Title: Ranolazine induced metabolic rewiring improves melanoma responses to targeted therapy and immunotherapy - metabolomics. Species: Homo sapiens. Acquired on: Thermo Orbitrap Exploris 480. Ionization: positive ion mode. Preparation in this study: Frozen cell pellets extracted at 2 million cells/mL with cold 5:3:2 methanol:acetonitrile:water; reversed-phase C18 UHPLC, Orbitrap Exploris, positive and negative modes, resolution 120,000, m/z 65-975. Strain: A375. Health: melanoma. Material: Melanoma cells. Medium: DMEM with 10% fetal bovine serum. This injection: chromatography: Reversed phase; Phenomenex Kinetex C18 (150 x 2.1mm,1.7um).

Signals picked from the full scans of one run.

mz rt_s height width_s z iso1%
214.969 43 1.0e5 5 - -
634.638 43 1.0e5 1 - -
534.694 43 1.0e5 1 - -
334.795 43 1.0e5 1 - -
590.609 43 1.0e5 1 - -
306.871 43 9.3e4 4 - -
498.736 43 8.7e4 2 - -
332.798 43 8.4e4 2 - -
183.102 43 8.1e4 6 - -
322.863 43 3.9e5 5 - -
378.824 43 1.8e5 4 - -
244.896 43 1.5e5 5 - -
498.783 43 1.5e5 4 - -
580.721 43 1.2e5 1 - -
500.780 43 1.1e5 2 - -
638.679 43 1.0e5 1 - -
556.742 43 7.5e4 1 - -
403.248 43 5.0e4 5 - -
404.848 43 5.7e5 3 - -
462.806 43 2.8e5 5 - -
440.955 43 1.4e5 4 - -
360.988 43 1.2e5 2 - -
440.825 43 1.2e5 4 - -
269.248 43 1.1e5 76 - -
420.822 43 1.1e5 4 - -
582.765 43 1.0e5 2 - -
640.724 43 8.3e4 1 - -
159.028 44 3.3e5 1 - -
84.044 44 3.1e5 66 - -
172.170 44 1.1e5 81 - -
524.807 44 1.0e5 4 - -
560.783 44 1.0e5 1 - -
593.158 44 8.1e4 26 1 51
350.923 44 7.6e4 3 - -
179.103 44 6.1e4 46 - -
171.101 44 5.9e4 2 - -
158.081 44 5.4e4 71 - -
278.881 44 4.3e5 5 - -
502.825 44 3.0e5 2 - -
398.840 44 1.7e5 5 - -
622.784 44 1.6e5 1 - -
146.165 44 1.3e5 2 - -
275.110 44 8.8e4 5 - -
652.053 44 7.7e4 2 - -
518.799 44 6.3e4 1 3 138
240.925 44 7.9e5 4 - -
360.884 44 2.6e5 2 - -
480.843 44 2.6e5 2 - -
600.802 44 1.6e5 2 - -
339.006 44 1.0e5 2 - -
409.960 44 9.2e4 2 - -
578.820 44 6.4e4 2 - -
268.821 44 6.4e4 2 - -
330.821 44 6.1e4 4 - -
219.174 44 5.5e4 1 - -
299.014 44 9.0e5 6 - -
208.982 44 4.3e5 10 - -
418.973 44 1.8e5 6 - -
458.861 44 1.4e5 3 - -
170.042 44 8.8e4 3 - -
164.084 44 7.2e4 76 - -
272.862 44 7.1e4 4 - -
328.941 44 6.6e4 4 - -
392.821 44 6.1e4 3 - -
313.889 44 5.6e4 3 - -
243.026 44 5.3e4 2 - -
172.152 44 5.2e4 27 - -
222.113 44 4.8e4 2 - -
256.899 44 4.4e4 1 - -
126.022 45 8.3e4 2 - -
372.545 45 6.8e4 4 - -
159.101 45 4.5e4 1 - -
277.032 45 2.6e5 4 - -
227.409 45 1.2e5 4 - -
518.296 45 1.1e5 2 - -
520.312 45 9.4e4 1 - -
348.070 45 7.3e4 2 - -
150.077 45 6.7e4 1 - -
171.005 45 6.3e4 2 - -
346.047 45 6.0e4 1 - -
97.029 45 5.1e4 2 - -
490.798 45 4.9e4 2 - -
228.232 45 4.5e5 82 1 16
257.267 45 2.1e5 83 - -
100.989 45 2.1e5 4 - -
145.026 45 1.5e5 2 - -
245.077 45 1.3e5 2 - -
242.248 45 1.3e5 79 - -
212.043 45 9.0e4 3 - -
116.995 45 7.6e4 3 - -
247.093 45 6.9e4 2 - -
171.102 45 6.3e4 4 - -
403.249 45 5.9e4 9 - -
194.048 45 5.5e4 1 - -
354.867 45 4.8e4 2 - -
144.982 46 4.4e5 2 - -
146.980 46 2.3e5 2 - -
341.003 46 2.2e5 8 - -
338.902 46 1.4e5 3 - -
338.065 46 1.2e5 2 - -
348.857 46 9.1e4 2 - -
293.098 46 8.0e4 1 - -
140.995 46 7.4e4 3 - -
706.066 46 7.0e4 2 - -
436.879 46 6.4e4 2 - -
115.050 46 5.8e4 4 - -
186.076 46 5.2e4 37 - -
187.000 46 8.5e5 4 - -
140.011 46 3.6e5 3 - -
291.907 46 2.5e5 3 - -
229.907 46 2.4e5 5 - -
175.090 46 1.5e5 81 - -
157.026 46 1.4e5 3 - -
113.000 46 1.2e5 4 - -
204.087 46 8.5e4 3 - -
231.904 46 7.7e4 5 - -
168.990 46 7.7e4 4 - -
241.155 46 6.7e4 2 - -
213.016 46 6.3e4 3 - -
309.089 46 5.7e4 1 - -
462.306 46 5.5e4 2 - -
332.069 46 5.0e4 2 - -
416.873 46 4.9e4 1 - -
72.044 46 4.6e4 63 - -
166.053 46 7.1e5 2 - -
284.295 46 3.5e5 84 - -
165.055 46 3.0e5 3 - -
220.118 46 2.7e5 2 - -
132.066 46 2.6e5 76 - -
344.215 46 2.2e5 82 - -
195.123 46 1.9e5 6 - -
291.070 46 1.3e5 2 - -
271.092 46 1.3e5 1 - -
218.139 46 1.3e5 2 - -
269.088 46 1.2e5 2 - -
370.839 46 1.1e5 3 - -
187.133 46 1.1e5 10 - -
113.035 46 9.8e4 3 - -
124.039 46 9.0e4 77 - -
275.935 46 8.9e4 3 - -
534.328 46 6.8e4 1 - -
271.283 46 4.5e4 31 - -
123.055 46 5.5e5 3 - -
143.082 46 5.2e5 79 - -
448.291 46 4.2e5 4 1 30
215.016 46 4.2e5 3 - -
180.096 46 2.1e5 81 - -
114.055 46 1.7e5 79 - -
176.055 46 1.5e5 3 - -
239.149 46 1.4e5 6 - -
188.035 46 1.2e5 2 - -
153.041 46 1.2e5 2 - -
180.069 46 1.0e5 1 - -
136.076 46 9.1e4 4 - -
284.266 46 8.2e4 71 - -
198.037 46 7.3e4 2 - -
239.994 46 6.3e4 1 - -
267.232 46 6.1e4 13 - -
86.060 46 5.9e4 48 - -
130.123 46 5.3e4 12 - -
354.097 46 5.2e4 1 - -
158.045 46 4.6e4 1 - -
156.138 46 4.6e4 24 - -
178.099 47 6.4e5 83 - -
100.076 47 5.2e5 89 - -
236.998 47 1.8e5 2 - -
251.889 47 9.0e4 7 - -
201.149 47 5.5e4 69 - -
172.956 47 9.1e5 7 - -
192.115 47 7.6e4 75 - -
157.086 47 6.9e4 3 - -
90.007 47 6.6e4 3 - -
98.060 47 6.3e4 41 - -
170.961 47 5.8e4 8 - -
133.927 47 8.1e4 5 - -
320.866 47 4.5e4 2 - -
268.821 47 4.3e4 3 - -
159.028 47 3.7e5 3 - -
174.953 47 3.1e5 6 - -
149.940 47 7.8e4 5 - -
175.002 47 5.7e4 1 - -
366.041 47 4.3e4 2 - -
322.077 48 4.7e5 3 1 11
167.013 48 1.7e5 60 - -
219.174 48 4.3e4 63 - -
344.059 48 3.0e5 3 1 12
270.279 48 1.9e5 86 - -
127.979 48 1.9e5 5 - -
441.189 48 1.1e5 5 - -
146.165 48 7.9e4 2 - -
209.974 48 5.2e4 7 - -
173.960 48 4.6e4 4 - -
74.060 48 4.9e5 5 - -
193.930 48 4.6e5 6 - -
177.958 48 2.0e5 8 - -
218.984 48 1.6e5 8 - -
134.039 48 1.5e5 4 - -
110.522 48 1.2e5 1 - -
117.102 48 1.1e5 17 - -
85.076 48 7.3e4 4 - -
